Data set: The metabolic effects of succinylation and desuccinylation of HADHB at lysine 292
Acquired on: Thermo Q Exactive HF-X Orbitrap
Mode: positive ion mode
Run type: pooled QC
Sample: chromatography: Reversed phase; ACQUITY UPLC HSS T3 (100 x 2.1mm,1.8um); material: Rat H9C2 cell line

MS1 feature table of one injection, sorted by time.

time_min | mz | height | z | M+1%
2.99 | 82.066 | 7.2e5 | - | -
3.00 | 617.822 | 6.7e6 | 2 | 80
3.00 | 549.509 | 5.1e6 | - | -
3.00 | 404.584 | 4.2e6 | 3 | 65
3.00 | 705.942 | 3.4e6 | - | -
3.00 | 618.448 | 3.0e6 | - | -
3.00 | 606.370 | 2.3e6 | 2 | 65
3.00 | 549.843 | 2.1e6 | - | -
3.00 | 705.792 | 1.5e6 | - | -
3.00 | 388.734 | 1.4e6 | - | -
3.00 | 823.598 | 1.3e6 | - | -
3.00 | 398.223 | 1.3e6 | - | -
3.00 | 619.688 | 8.2e5 | - | -
3.02 | 618.077 | 7.2e6 | - | -
3.02 | 618.201 | 5.9e6 | - | -
3.02 | 549.288 | 4.3e6 | - | -
3.02 | 706.083 | 4.0e6 | - | -
3.02 | 409.183 | 3.8e6 | 1 | 20
3.02 | 647.016 | 1.3e6 | 3 | 124
3.02 | 83.063 | 1.2e6 | - | -
3.02 | 347.697 | 9.6e5 | - | -
3.02 | 113.096 | 8.7e5 | - | -
3.03 | 549.399 | 5.4e6 | - | -
3.03 | 549.731 | 2.6e6 | - | -
3.03 | 144.175 | 2.1e6 | - | -
3.03 | 453.260 | 1.4e6 | - | -
3.03 | 493.263 | 1.3e6 | - | -
3.03 | 619.307 | 1.2e6 | - | -
3.03 | 254.102 | 1.1e6 | - | -
3.03 | 388.983 | 1.1e6 | - | -
3.03 | 408.882 | 9.2e5 | - | -
3.03 | 549.959 | 8.4e5 | - | -
3.04 | 265.176 | 3.6e6 | - | -
3.04 | 594.803 | 2.0e6 | - | -
3.04 | 549.179 | 1.9e6 | - | -
3.04 | 213.110 | 1.7e6 | - | -
3.04 | 419.228 | 1.5e6 | - | -
3.04 | 461.255 | 8.8e5 | - | -
3.04 | 727.357 | 7.6e5 | - | -
3.04 | 292.130 | 7.3e5 | - | -
3.05 | 355.692 | 8.5e6 | 2 | 36
3.05 | 828.251 | 2.6e6 | - | -
3.05 | 473.923 | 2.5e6 | 3 | 94
3.05 | 402.219 | 1.7e6 | - | -
3.05 | 355.512 | 1.2e6 | - | -
3.05 | 366.893 | 1.0e6 | 3 | 87
3.05 | 292.212 | 9.8e5 | - | -
3.05 | 306.912 | 9.1e5 | - | -
3.07 | 355.944 | 5.2e6 | - | -
3.07 | 638.797 | 3.7e6 | 2 | 73
3.07 | 434.429 | 3.2e6 | - | -
3.07 | 493.705 | 3.1e6 | 2 | 40
3.07 | 188.128 | 1.5e6 | - | -
3.07 | 376.551 | 9.5e5 | - | -
3.07 | 430.265 | 9.3e5 | - | -
3.07 | 986.394 | 8.5e5 | - | -
3.07 | 156.048 | 7.3e5 | - | -
3.07 | 83.066 | 7.1e5 | - | -
3.08 | 434.030 | 9.4e6 | - | -
3.08 | 434.229 | 6.0e6 | - | -
3.08 | 102.092 | 5.0e6 | - | -
3.08 | 542.287 | 3.6e6 | - | -
3.08 | 572.291 | 1.9e6 | - | -
3.08 | 596.435 | 1.2e6 | - | -
3.08 | 255.120 | 1.2e6 | - | -
3.08 | 356.443 | 1.1e6 | - | -
3.08 | 472.918 | 7.6e5 | - | -
3.09 | 433.829 | 6.9e6 | - | -
3.09 | 421.751 | 3.3e6 | 2 | 48
3.09 | 542.036 | 2.6e6 | 2 | 85
3.09 | 171.099 | 2.2e6 | - | -
3.09 | 620.826 | 1.4e6 | - | -
3.09 | 614.290 | 1.3e6 | 2 | 73
3.09 | 619.315 | 1.2e6 | - | -
3.09 | 118.047 | 1.0e6 | - | -
3.09 | 149.117 | 9.5e5 | - | -
3.09 | 434.632 | 9.0e5 | - | -
3.10 | 285.667 | 1.4e6 | - | -
3.10 | 620.941 | 1.4e6 | - | -
3.10 | 354.700 | 1.2e6 | - | -
3.10 | 466.934 | 7.8e5 | - | -
3.10 | 389.125 | 7.2e5 | - | -
3.12 | 154.122 | 8.5e6 | 1 | 10
3.12 | 202.086 | 5.8e6 | 1 | 12
3.12 | 172.133 | 5.0e6 | - | -
3.12 | 176.105 | 7.5e5 | - | -
3.12 | 274.092 | 7.3e5 | - | -
3.13 | 219.113 | 7.2e6 | - | -
3.13 | 409.570 | 5.4e6 | 3 | 80
3.13 | 459.740 | 1.0e6 | - | -
3.13 | 612.181 | 9.9e5 | - | -
3.13 | 160.076 | 9.4e5 | - | -
3.13 | 481.767 | 8.4e5 | - | -
3.13 | 795.911 | 7.7e5 | - | -
3.14 | 215.126 | 4.5e6 | - | -
3.14 | 222.170 | 1.8e6 | - | -
3.14 | 402.991 | 1.7e6 | - | -
3.14 | 795.658 | 1.1e6 | - | -
3.14 | 178.086 | 8.9e5 | - | -
3.15 | 502.511 | 4.1e6 | - | -
3.15 | 402.740 | 2.4e6 | - | -
3.15 | 193.144 | 1.1e6 | - | -
3.15 | 289.162 | 8.3e5 | - | -
3.15 | 229.104 | 8.1e5 | - | -
3.15 | 168.066 | 7.4e5 | - | -
3.17 | 415.253 | 7.9e6 | 1 | 22
3.17 | 437.236 | 7.5e6 | 1 | 19
3.17 | 327.731 | 7.2e6 | 2 | 37
3.17 | 438.719 | 5.4e6 | 2 | 45
3.17 | 502.263 | 3.5e6 | 2 | 79
3.17 | 453.208 | 2.7e6 | - | -
3.17 | 561.962 | 1.5e6 | 3 | 95
3.17 | 503.013 | 1.1e6 | - | -
3.17 | 410.734 | 9.5e5 | - | -
3.17 | 244.155 | 8.8e5 | - | -
3.17 | 370.679 | 7.9e5 | - | -
3.18 | 409.255 | 1.3e6 | - | -
3.18 | 305.116 | 1.1e6 | - | -
3.18 | 99.532 | 1.0e6 | - | -
3.18 | 293.352 | 1.0e6 | - | -
3.18 | 632.314 | 8.8e5 | - | -
3.18 | 366.689 | 8.7e5 | - | -
3.18 | 221.105 | 7.3e5 | - | -
3.18 | 267.181 | 7.2e5 | - | -
3.18 | 239.126 | 7.2e5 | - | -
3.19 | 508.958 | 3.7e6 | 3 | 68
3.19 | 424.498 | 1.2e6 | - | -
3.19 | 111.519 | 1.1e6 | - | -
3.19 | 572.315 | 1.0e6 | - | -
3.19 | 289.830 | 8.3e5 | - | -
3.20 | 379.864 | 2.8e6 | 3 | 58
3.20 | 602.835 | 2.0e6 | 2 | 45
3.20 | 346.852 | 1.2e6 | - | -
3.20 | 486.660 | 1.1e6 | - | -
3.20 | 366.440 | 1.0e6 | - | -
3.20 | 222.055 | 8.8e5 | - | -
3.20 | 245.137 | 8.1e5 | - | -
3.22 | 435.252 | 1.3e6 | - | -
3.22 | 325.679 | 7.1e5 | - | -
3.23 | 435.000 | 1.3e6 | - | -
3.23 | 351.204 | 9.9e5 | - | -
3.24 | 579.307 | 3.6e6 | 2 | 55
3.24 | 891.781 | 2.0e6 | - | -
3.24 | 344.210 | 2.0e6 | - | -
3.24 | 89.079 | 8.7e5 | - | -
3.24 | 881.352 | 8.7e5 | - | -
3.25 | 338.447 | 9.8e6 | - | -
3.25 | 481.211 | 4.8e6 | 1 | 23
3.25 | 344.009 | 2.6e6 | - | -
3.25 | 450.593 | 2.2e6 | 3 | 91
3.25 | 891.638 | 2.0e6 | - | -
3.25 | 265.511 | 1.6e6 | - | -
3.25 | 891.923 | 1.4e6 | - | -
3.27 | 338.948 | 1.8e6 | - | -
3.27 | 891.496 | 1.6e6 | - | -
3.27 | 160.043 | 1.6e6 | - | -
3.27 | 322.177 | 1.4e6 | - | -
3.27 | 891.351 | 1.3e6 | - | -
3.27 | 549.734 | 1.1e6 | - | -
3.27 | 370.162 | 8.5e5 | - | -
3.27 | 162.076 | 7.9e5 | - | -
3.27 | 295.896 | 7.4e5 | - | -
3.28 | 116.107 | 5.0e6 | - | -
3.28 | 194.081 | 4.4e6 | - | -
3.28 | 595.293 | 2.7e6 | 2 | 78
3.28 | 136.076 | 2.5e6 | - | -
3.28 | 880.357 | 2.0e6 | - | -
3.28 | 430.011 | 1.7e6 | - | -
3.28 | 291.100 | 9.4e5 | - | -
3.28 | 490.177 | 8.9e5 | - | -
3.28 | 560.293 | 8.5e5 | - | -
3.28 | 493.277 | 7.3e5 | - | -
3.29 | 459.281 | 4.1e6 | - | -
3.29 | 481.262 | 4.0e6 | - | -
3.29 | 120.056 | 2.0e6 | - | -
3.29 | 506.018 | 1.2e6 | - | -
3.29 | 197.079 | 1.1e6 | - | -
3.29 | 471.929 | 1.1e6 | - | -
3.29 | 268.649 | 1.0e6 | - | -
3.30 | 429.762 | 1.7e6 | 2 | 66
3.30 | 497.236 | 1.5e6 | - | -
3.30 | 414.042 | 1.2e6 | - | -
3.30 | 375.430 | 1.1e6 | - | -
3.30 | 440.682 | 1.0e6 | - | -
3.30 | 245.591 | 9.3e5 | - | -
3.30 | 506.269 | 9.0e5 | - | -
3.30 | 413.841 | 7.9e5 | - | -
3.32 | 575.797 | 2.2e6 | 2 | 102
3.32 | 212.118 | 1.9e6 | - | -
3.32 | 577.560 | 1.8e6 | - | -
3.32 | 577.312 | 1.7e6 | - | -
3.32 | 476.598 | 1.0e6 | - | -
3.33 | 528.798 | 5.5e6 | 2 | 64
3.33 | 555.807 | 3.1e6 | - | -
3.33 | 576.050 | 3.0e6 | - | -
3.33 | 495.606 | 2.7e6 | 3 | 82
3.33 | 555.554 | 2.7e6 | 2 | 94
3.33 | 462.245 | 1.3e6 | 2 | 59
3.33 | 344.410 | 1.2e6 | - | -
3.33 | 472.260 | 1.2e6 | - | -
3.33 | 318.183 | 9.4e5 | - | -
3.34 | 514.784 | 1.6e6 | - | -
3.36 | 111.117 | 9.0e6 | 1 | 8
3.36 | 188.128 | 6.2e6 | - | -
3.36 | 170.117 | 5.3e6 | - | -
3.36 | 142.122 | 2.7e6 | - | -
3.36 | 496.276 | 1.2e6 | - | -
3.36 | 743.414 | 1.2e6 | 3 | 87
3.36 | 112.896 | 9.4e5 | - | -
3.36 | 99.512 | 8.7e5 | - | -
3.36 | 458.261 | 7.8e5 | - | -
3.36 | 575.131 | 7.3e5 | - | -
3.36 | 348.071 | 7.3e5 | - | -
3.37 | 446.656 | 5.0e6 | - | -
3.37 | 557.817 | 4.8e6 | - | -
3.37 | 391.971 | 4.1e6 | - | -
3.37 | 338.686 | 2.9e6 | 2 | 51
3.37 | 210.110 | 2.6e6 | - | -
3.37 | 627.833 | 2.4e6 | 2 | 67
3.37 | 288.069 | 2.2e6 | - | -
3.37 | 359.196 | 1.7e6 | 2 | 52
3.37 | 381.602 | 1.2e6 | - | -
3.37 | 521.958 | 1.2e6 | 3 | 79
3.37 | 300.090 | 1.1e6 | - | -
3.37 | 562.305 | 1.1e6 | - | -
3.37 | 359.448 | 1.0e6 | - | -
3.37 | 124.112 | 9.8e5 | - | -
3.37 | 705.943 | 9.1e5 | - | -
3.37 | 470.158 | 7.5e5 | - | -
3.38 | 446.454 | 7.7e6 | - | -
3.38 | 351.863 | 5.6e6 | 3 | 57
3.38 | 446.256 | 5.6e6 | - | -
3.38 | 391.718 | 5.3e6 | 2 | 38
3.38 | 719.422 | 5.0e6 | 2 | 73
3.38 | 557.569 | 4.2e6 | 2 | 76
3.38 | 679.050 | 3.7e6 | 3 | 132
3.38 | 414.242 | 3.3e6 | 3 | 58
3.38 | 446.856 | 2.2e6 | - | -
3.38 | 530.774 | 1.4e6 | - | -
3.38 | 610.313 | 1.3e6 | 3 | 75
3.38 | 447.057 | 1.1e6 | - | -
3.38 | 743.087 | 1.1e6 | 3 | 143
3.38 | 527.293 | 1.0e6 | - | -
3.38 | 157.122 | 7.2e5 | - | -
3.39 | 123.117 | 3.5e6 | - | -
3.39 | 169.122 | 2.1e6 | - | -
3.39 | 495.238 | 1.5e6 | - | -
3.41 | 438.136 | 2.8e6 | - | -
3.41 | 312.858 | 2.3e6 | 3 | 67
3.41 | 559.320 | 2.3e6 | 2 | 54
3.41 | 245.186 | 1.9e6 | - | -
3.41 | 613.655 | 1.6e6 | - | -
3.41 | 620.933 | 1.1e6 | - | -
3.41 | 585.836 | 8.1e5 | - | -
3.42 | 733.430 | 4.7e6 | 2 | 83
3.42 | 381.102 | 3.7e6 | - | -
3.42 | 503.305 | 2.1e6 | - | -
3.42 | 462.495 | 1.5e6 | - | -
3.42 | 828.415 | 9.2e5 | - | -
3.43 | 313.025 | 2.2e6 | - | -
3.43 | 258.116 | 2.1e6 | - | -
3.43 | 341.698 | 2.1e6 | - | -
3.43 | 298.108 | 1.5e6 | - | -
3.43 | 174.113 | 1.2e6 | - | -
3.43 | 142.086 | 1.1e6 | - | -
3.43 | 505.616 | 1.0e6 | 3 | 108
3.43 | 204.123 | 8.8e5 | - | -
3.43 | 382.099 | 8.1e5 | - | -
3.43 | 96.922 | 7.4e5 | - | -
3.43 | 133.101 | 7.3e5 | - | -
3.44 | 433.245 | 8.0e6 | 1 | 31
3.44 | 555.322 | 2.6e6 | 2 | 61
3.44 | 579.800 | 2.2e6 | - | -
3.44 | 525.286 | 2.0e6 | - | -
3.44 | 579.548 | 1.8e6 | - | -
3.44 | 586.319 | 1.8e6 | - | -
3.44 | 259.151 | 1.1e6 | - | -
3.44 | 230.121 | 9.7e5 | - | -
3.44 | 126.092 | 8.1e5 | - | -
3.44 | 420.179 | 7.9e5 | - | -
3.46 | 481.211 | 4.3e6 | 1 | 29
3.46 | 199.094 | 3.3e6 | - | -
3.46 | 341.949 | 1.3e6 | - | -
3.46 | 202.090 | 9.8e5 | - | -
3.46 | 348.071 | 7.1e5 | - | -
3.47 | 241.109 | 5.2e6 | 2 | 28
3.47 | 97.992 | 2.4e6 | - | -
3.47 | 157.170 | 1.6e6 | - | -
3.47 | 609.848 | 1.6e6 | 2 | 84
3.47 | 671.346 | 1.1e6 | - | -
3.47 | 170.081 | 1.0e6 | - | -
3.47 | 229.144 | 8.4e5 | - | -
3.48 | 390.534 | 8.2e6 | 3 | 81
3.48 | 514.287 | 2.2e6 | 3 | 104
3.48 | 838.073 | 2.0e6 | 3 | 79
3.48 | 585.293 | 1.5e6 | 2 | 65
3.48 | 260.186 | 1.3e6 | - | -
3.48 | 375.229 | 1.1e6 | - | -
3.48 | 239.126 | 1.1e6 | - | -
3.48 | 85.065 | 7.4e5 | - | -
3.49 | 109.023 | 2.6e6 | - | -
3.49 | 586.305 | 1.6e6 | - | -
3.49 | 671.842 | 1.5e6 | 2 | 69
3.49 | 671.589 | 1.1e6 | 2 | 92
3.49 | 195.101 | 1.0e6 | - | -
3.49 | 464.206 | 1.0e6 | - | -
3.49 | 161.046 | 9.5e5 | - | -
3.49 | 149.117 | 9.2e5 | - | -
3.49 | 710.504 | 8.9e5 | - | -
3.49 | 366.203 | 8.2e5 | - | -
3.49 | 95.061 | 7.8e5 | - | -
3.51 | 407.201 | 5.5e6 | 2 | 45
3.51 | 529.289 | 4.0e6 | 2 | 57
3.51 | 387.143 | 4.0e6 | - | -
3.51 | 505.493 | 1.6e6 | - | -
3.51 | 505.694 | 1.3e6 | - | -
3.51 | 414.211 | 1.3e6 | 3 | 53
3.51 | 199.133 | 1.1e6 | - | -
3.51 | 269.136 | 1.0e6 | - | -
3.51 | 522.292 | 9.4e5 | - | -
3.51 | 705.227 | 8.9e5 | - | -
3.51 | 83.086 | 7.3e5 | - | -
3.52 | 395.225 | 5.9e6 | 2 | 39
3.52 | 395.473 | 4.8e6 | 2 | 39
3.52 | 533.299 | 3.3e6 | 3 | 82
3.52 | 441.090 | 2.4e6 | - | -
3.52 | 353.157 | 2.0e6 | - | -
3.52 | 290.142 | 1.8e6 | - | -
3.52 | 500.276 | 1.4e6 | - | -
3.52 | 372.258 | 9.1e5 | - | -
3.52 | 332.218 | 7.4e5 | - | -
3.53 | 564.359 | 7.6e6 | 1 | 22
3.53 | 683.720 | 3.6e6 | 3 | 89
3.53 | 583.052 | 2.4e6 | 2 | 59
3.53 | 423.234 | 2.3e6 | - | -
3.53 | 558.454 | 1.9e6 | - | -
3.53 | 468.264 | 1.3e6 | - | -
3.53 | 547.331 | 1.2e6 | - | -
3.53 | 569.313 | 1.1e6 | - | -
3.53 | 423.561 | 1.1e6 | - | -
3.53 | 263.084 | 7.4e5 | - | -
3.53 | 526.962 | 7.3e5 | - | -
3.54 | 577.323 | 6.6e6 | 3 | 91
3.54 | 533.304 | 3.7e6 | 3 | 73
3.54 | 583.303 | 2.8e6 | 2 | 39
3.54 | 726.434 | 1.9e6 | 2 | 88
3.54 | 640.331 | 1.7e6 | 2 | 63
3.54 | 192.102 | 1.3e6 | - | -
3.54 | 177.112 | 8.3e5 | - | -
3.54 | 520.140 | 7.8e5 | - | -
3.56 | 335.106 | 7.2e6 | 1 | 18
3.56 | 114.038 | 4.1e6 | - | -
3.56 | 88.277 | 3.1e6 | - | -
3.56 | 174.059 | 2.5e6 | - | -
3.56 | 263.121 | 1.8e6 | - | -
3.56 | 558.063 | 1.7e6 | - | -
3.56 | 505.292 | 1.5e6 | - | -
3.56 | 397.082 | 1.5e6 | - | -
3.56 | 531.300 | 1.2e6 | - | -
3.56 | 726.716 | 9.3e5 | 3 | 115
3.57 | 549.808 | 3.2e6 | 2 | 55
3.57 | 558.313 | 2.7e6 | - | -
3.57 | 128.053 | 2.6e6 | - | -
3.57 | 557.811 | 1.9e6 | - | -
3.57 | 88.281 | 1.9e6 | - | -
3.57 | 708.405 | 1.6e6 | - | -
3.57 | 525.614 | 1.6e6 | 3 | 78
3.57 | 270.112 | 1.5e6 | - | -
3.57 | 585.478 | 1.2e6 | 3 | 169
3.57 | 217.065 | 1.1e6 | - | -
3.57 | 702.971 | 9.8e5 | - | -
3.57 | 271.115 | 9.4e5 | - | -
3.57 | 777.938 | 8.0e5 | - | -
3.57 | 127.087 | 7.5e5 | - | -
3.57 | 157.086 | 7.5e5 | - | -
3.58 | 518.628 | 8.1e6 | 3 | 84
3.58 | 621.066 | 2.3e6 | - | -
3.58 | 604.813 | 2.3e6 | 2 | 74
3.58 | 706.127 | 2.1e6 | - | -
3.58 | 585.648 | 1.7e6 | 3 | 91
3.58 | 552.509 | 1.5e6 | - | -
3.58 | 152.016 | 1.5e6 | - | -
3.58 | 359.134 | 1.4e6 | - | -
3.58 | 740.433 | 1.4e6 | 2 | 110
3.58 | 580.304 | 1.2e6 | - | -
3.59 | 669.764 | 6.8e6 | - | -
3.59 | 669.568 | 3.6e6 | - | -
3.59 | 705.872 | 2.7e6 | 2 | 57
3.59 | 439.637 | 1.3e6 | - | -
3.59 | 439.839 | 1.1e6 | - | -
3.59 | 439.438 | 9.3e5 | - | -
3.61 | 669.968 | 6.3e6 | - | -
3.61 | 634.865 | 1.4e6 | - | -
3.61 | 316.223 | 1.4e6 | - | -
3.61 | 309.181 | 1.3e6 | - | -
3.61 | 155.118 | 1.2e6 | - | -
3.61 | 767.573 | 1.1e6 | - | -
3.61 | 658.354 | 9.5e5 | - | -
3.62 | 670.166 | 3.5e6 | - | -
3.62 | 608.387 | 2.9e6 | 1 | 26
